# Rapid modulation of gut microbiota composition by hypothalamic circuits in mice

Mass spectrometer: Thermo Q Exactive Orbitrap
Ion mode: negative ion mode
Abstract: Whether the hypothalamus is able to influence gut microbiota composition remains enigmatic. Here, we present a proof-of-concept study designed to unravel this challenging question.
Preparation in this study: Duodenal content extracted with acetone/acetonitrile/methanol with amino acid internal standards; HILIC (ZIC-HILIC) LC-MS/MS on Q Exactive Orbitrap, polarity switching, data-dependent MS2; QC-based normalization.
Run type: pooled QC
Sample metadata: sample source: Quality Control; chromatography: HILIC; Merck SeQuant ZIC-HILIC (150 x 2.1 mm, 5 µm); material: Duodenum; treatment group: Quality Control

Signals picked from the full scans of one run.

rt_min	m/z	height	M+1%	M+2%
15.20	154.9199	9.0e4	-	-
15.20	114.0573	8.8e4	-	-
15.20	224.0781	6.6e4	-	-
15.26	101.0254	4.4e5	-	-
15.26	91.0276	3.8e5	-	-
15.26	286.1882	1.5e5	-	-
15.26	208.0549	7.8e4	-	-
15.26	157.0128	7.1e4	-	-
15.26	94.9726	6.0e4	-	-
15.26	156.0677	5.5e4	-	-
15.26	127.0526	4.6e4	-	-
15.26	249.9422	4.5e4	-	-
15.26	221.9031	4.4e4	-	-
15.26	233.9303	4.2e4	-	-
15.26	78.9593	3.3e4	-	-
15.26	216.9196	3.2e4	-	-
15.26	227.1408	3.1e4	-	-
15.31	161.0466	6.0e5	8	-
15.31	158.0581	4.4e5	-	-
15.31	182.9809	1.1e5	-	-
15.31	324.1676	1.1e5	-	-
15.31	255.0293	8.6e4	-	-
15.31	208.0831	6.2e4	-	-
15.31	186.9304	5.5e4	-	-
15.31	387.1633	4.1e4	-	-
15.31	135.0463	3.9e4	-	-
15.31	162.9835	3.7e4	-	-
15.31	174.0999	3.6e4	-	-
15.37	182.9862	3.7e5	-	-
15.37	175.0257	2.6e5	-	-
15.37	317.1257	2.3e5	-	-
15.37	380.1212	2.2e5	-	-
15.37	90.9965	1.3e5	-	-
15.37	239.0776	1.2e5	-	-
15.37	400.2789	8.3e4	-	-
15.37	69.0095	3.9e4	-	-
15.37	185.0576	3.6e4	-	-
15.37	158.0469	3.4e4	-	-
15.37	143.0724	3.1e4	-	-
15.42	203.9373	9.1e4	-	-
